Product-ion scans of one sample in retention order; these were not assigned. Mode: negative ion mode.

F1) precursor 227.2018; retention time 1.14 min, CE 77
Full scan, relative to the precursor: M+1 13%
227.202:100 100.080:9

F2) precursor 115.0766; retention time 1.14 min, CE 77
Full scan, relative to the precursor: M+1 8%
115.077:100 54.570:10

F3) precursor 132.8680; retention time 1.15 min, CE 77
132.868:100 107.876:4 106.041:6 68.030:4 65.015:12

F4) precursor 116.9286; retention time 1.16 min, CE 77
116.929:100 99.926:47 69.373:5 45.175:4 40.501:5

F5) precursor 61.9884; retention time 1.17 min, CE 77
61.988:100 45.994:8

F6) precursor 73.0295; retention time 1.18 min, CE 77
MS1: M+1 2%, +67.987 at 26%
73.030:100 61.040:1

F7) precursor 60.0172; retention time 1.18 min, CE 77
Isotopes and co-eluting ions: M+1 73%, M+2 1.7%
60.017:100 59.985:1

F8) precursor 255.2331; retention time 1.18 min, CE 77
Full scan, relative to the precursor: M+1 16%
255.233:100 255.197:1

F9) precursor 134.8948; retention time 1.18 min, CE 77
134.895:100 99.926:12 80.443:1 75.526:1

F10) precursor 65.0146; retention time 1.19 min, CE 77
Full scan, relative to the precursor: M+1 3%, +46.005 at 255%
65.015:100 50.176:1

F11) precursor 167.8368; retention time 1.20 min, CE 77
167.837:11 132.868:100 68.565:5 66.341:4 44.224:4 43.651:4

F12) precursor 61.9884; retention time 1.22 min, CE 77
61.988:100 45.994:6

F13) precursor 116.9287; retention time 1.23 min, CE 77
116.929:100 99.926:39 60.074:2

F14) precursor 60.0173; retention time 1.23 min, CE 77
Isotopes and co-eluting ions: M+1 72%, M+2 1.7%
60.017:100 59.985:1

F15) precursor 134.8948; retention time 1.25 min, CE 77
134.895:100 99.926:12 92.025:4 66.010:5 65.999:3 65.015:3 41.993:4

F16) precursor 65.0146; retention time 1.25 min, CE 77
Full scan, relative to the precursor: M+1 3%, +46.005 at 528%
65.015:100 64.007:3

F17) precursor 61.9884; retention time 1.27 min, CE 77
61.988:100 45.994:7

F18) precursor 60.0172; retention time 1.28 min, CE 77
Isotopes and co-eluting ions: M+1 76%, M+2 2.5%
60.017:100 59.985:2

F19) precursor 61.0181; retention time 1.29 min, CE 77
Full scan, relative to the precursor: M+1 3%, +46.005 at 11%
61.018:100 60.993:1

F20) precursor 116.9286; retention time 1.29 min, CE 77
116.929:100 106.039:1 99.926:38 90.010:5 65.014:1

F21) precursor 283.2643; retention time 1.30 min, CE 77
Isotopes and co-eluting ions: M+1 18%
283.264:100 149.042:1

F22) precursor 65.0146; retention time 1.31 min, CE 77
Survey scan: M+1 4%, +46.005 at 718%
65.015:100 64.007:3

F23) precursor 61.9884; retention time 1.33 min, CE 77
61.988:100 45.994:7

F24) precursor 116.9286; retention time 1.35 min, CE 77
116.929:100 99.926:32 90.010:4 73.030:1

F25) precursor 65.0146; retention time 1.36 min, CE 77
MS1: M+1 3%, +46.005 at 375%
65.015:100 64.007:4

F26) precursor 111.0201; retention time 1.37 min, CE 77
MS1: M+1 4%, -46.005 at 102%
111.020:85 41.999:100

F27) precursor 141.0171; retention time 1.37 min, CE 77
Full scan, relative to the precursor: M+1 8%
141.020:2 114.011:2 59.014:100

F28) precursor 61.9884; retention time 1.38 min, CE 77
61.988:100 45.994:6

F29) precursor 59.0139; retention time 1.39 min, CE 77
59.014:100

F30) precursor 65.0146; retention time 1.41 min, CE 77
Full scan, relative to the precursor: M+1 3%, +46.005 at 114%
65.015:100 64.007:4

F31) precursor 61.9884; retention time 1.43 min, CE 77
61.988:100 45.994:6

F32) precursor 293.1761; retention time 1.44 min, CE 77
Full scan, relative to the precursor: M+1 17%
293.178:3 274.881:3 236.106:75 221.155:100 220.147:48 218.094:2 193.160:2 192.116:6 148.054:2 96.960:1 71.014:6

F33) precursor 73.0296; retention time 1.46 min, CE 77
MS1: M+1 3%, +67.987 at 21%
73.030:100 44.998:1

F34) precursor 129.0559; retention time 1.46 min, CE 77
129.057:100 74.288:24

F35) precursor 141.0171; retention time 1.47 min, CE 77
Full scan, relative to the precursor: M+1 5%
141.021:12 114.010:9 59.014:100

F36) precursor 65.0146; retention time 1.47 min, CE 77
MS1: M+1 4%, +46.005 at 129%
65.015:100 64.007:3

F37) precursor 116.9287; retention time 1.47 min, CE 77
116.929:100 99.926:34 90.010:7

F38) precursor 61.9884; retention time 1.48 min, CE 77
61.988:100 45.994:7

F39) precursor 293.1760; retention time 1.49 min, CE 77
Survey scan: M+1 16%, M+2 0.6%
293.178:5 274.881:2 236.106:70 221.155:100 220.147:47 218.096:1 193.160:2 192.116:5 177.093:1 148.053:2 96.960:3 71.014:6

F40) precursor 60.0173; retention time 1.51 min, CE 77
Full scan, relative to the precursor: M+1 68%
60.017:100 59.985:3

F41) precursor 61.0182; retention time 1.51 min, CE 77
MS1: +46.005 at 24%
61.018:100 58.042:1

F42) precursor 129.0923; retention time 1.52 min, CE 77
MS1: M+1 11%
129.092:100 102.010:3

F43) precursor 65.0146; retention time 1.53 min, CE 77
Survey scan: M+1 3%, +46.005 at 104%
65.015:100 64.007:3

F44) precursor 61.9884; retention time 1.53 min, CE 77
61.988:100 45.994:7

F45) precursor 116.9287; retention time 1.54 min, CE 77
116.929:100 99.926:40 90.010:11 65.015:1

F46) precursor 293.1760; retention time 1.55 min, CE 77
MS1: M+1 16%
293.179:7 249.185:1 236.128:1 236.106:68 221.155:100 220.147:51 218.094:1 205.123:1 193.159:3 192.116:6 189.092:1 177.092:1 148.053:2 136.089:1 96.960:5 79.957:2 71.014:6

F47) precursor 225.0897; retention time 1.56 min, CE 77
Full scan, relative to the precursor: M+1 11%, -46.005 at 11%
225.087:51 208.977:59 198.079:100 159.068:69 156.057:36 106.042:38 96.960:45 76.093:31 66.908:31 66.010:37

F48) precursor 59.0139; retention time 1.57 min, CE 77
59.014:100

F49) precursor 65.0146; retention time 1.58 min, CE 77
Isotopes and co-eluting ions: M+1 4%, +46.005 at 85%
65.015:100 64.007:3

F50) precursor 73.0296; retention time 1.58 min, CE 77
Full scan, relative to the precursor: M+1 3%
73.030:100 72.993:2

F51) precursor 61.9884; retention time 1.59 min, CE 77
61.988:100 45.994:6

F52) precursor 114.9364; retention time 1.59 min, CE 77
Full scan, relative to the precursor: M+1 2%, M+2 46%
114.936:100 73.041:2

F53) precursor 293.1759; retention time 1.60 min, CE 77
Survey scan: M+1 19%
293.179:3 236.106:55 221.195:2 221.155:100 220.175:2 220.147:53 218.095:2 203.871:1 194.973:2 193.161:3 192.115:7 185.826:1 136.090:2 96.960:3 79.958:2 71.014:7

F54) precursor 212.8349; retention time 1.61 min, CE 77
212.835:11 123.902:33 114.936:100

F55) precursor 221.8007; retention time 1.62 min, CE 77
221.801:16 123.902:100 108.987:4 56.967:4

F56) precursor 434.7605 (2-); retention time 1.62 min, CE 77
281.250:24 255.233:66 205.208:7 152.996:100 140.011:6 112.283:6 105.272:6

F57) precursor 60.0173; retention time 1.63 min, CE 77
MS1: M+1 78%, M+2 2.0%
60.017:100 59.985:1

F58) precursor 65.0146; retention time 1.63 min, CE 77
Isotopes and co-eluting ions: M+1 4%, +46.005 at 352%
65.015:100 64.007:3

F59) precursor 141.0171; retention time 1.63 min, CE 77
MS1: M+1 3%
114.010:3 59.014:100 47.046:2

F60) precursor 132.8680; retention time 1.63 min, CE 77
132.868:100 106.041:3 65.015:9 61.016:3 41.014:4

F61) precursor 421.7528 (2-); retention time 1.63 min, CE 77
264.640:11 255.233:99 225.186:13 200.834:11 152.996:100 140.013:18 123.952:11

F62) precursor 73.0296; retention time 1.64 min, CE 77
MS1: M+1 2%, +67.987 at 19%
73.030:100

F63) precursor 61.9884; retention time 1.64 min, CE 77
61.988:100 45.994:8

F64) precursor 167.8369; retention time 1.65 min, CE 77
167.837:15 132.868:100 112.642:3 106.391:3 94.294:3 79.586:3 76.171:3 62.121:3 51.930:3 49.804:3 46.127:3

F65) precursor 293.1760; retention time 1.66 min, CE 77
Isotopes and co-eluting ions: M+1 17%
293.179:3 236.152:1 236.106:53 236.075:3 221.155:100 221.133:1 220.147:52 220.119:1 218.095:2 205.126:2 193.160:3 192.116:6 177.092:1 148.054:2 136.090:1 96.960:3 71.014:6 57.903:1

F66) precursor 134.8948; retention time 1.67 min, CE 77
134.895:100 99.926:14 65.999:2

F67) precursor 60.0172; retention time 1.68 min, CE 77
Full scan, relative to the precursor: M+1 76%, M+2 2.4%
60.017:100 59.985:2

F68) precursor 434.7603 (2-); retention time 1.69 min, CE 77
281.248:26 259.214:14 255.234:55 239.724:18 152.996:100 92.250:14

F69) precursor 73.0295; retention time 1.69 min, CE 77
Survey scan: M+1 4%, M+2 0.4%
73.030:100

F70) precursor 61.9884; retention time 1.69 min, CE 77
61.988:100 45.994:8

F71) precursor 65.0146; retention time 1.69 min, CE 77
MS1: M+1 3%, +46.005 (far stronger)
65.015:100 64.007:4

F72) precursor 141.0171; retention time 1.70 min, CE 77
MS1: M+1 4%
118.555:2 115.554:3 96.034:3 79.562:2 61.504:2 60.306:2 59.014:100 52.500:2 46.155:2

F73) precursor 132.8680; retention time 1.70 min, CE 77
132.868:100 106.041:4 77.092:2 65.015:3

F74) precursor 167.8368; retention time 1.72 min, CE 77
167.837:12 132.868:100 58.057:2 58.017:2

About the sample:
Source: Escherichia coli
Instrument: Thermo Orbitrap Exploris 240
Time: 2 h
Strain: clinical isolate
Material: bacterial cell pellet
Dose: 4x MIC
Study: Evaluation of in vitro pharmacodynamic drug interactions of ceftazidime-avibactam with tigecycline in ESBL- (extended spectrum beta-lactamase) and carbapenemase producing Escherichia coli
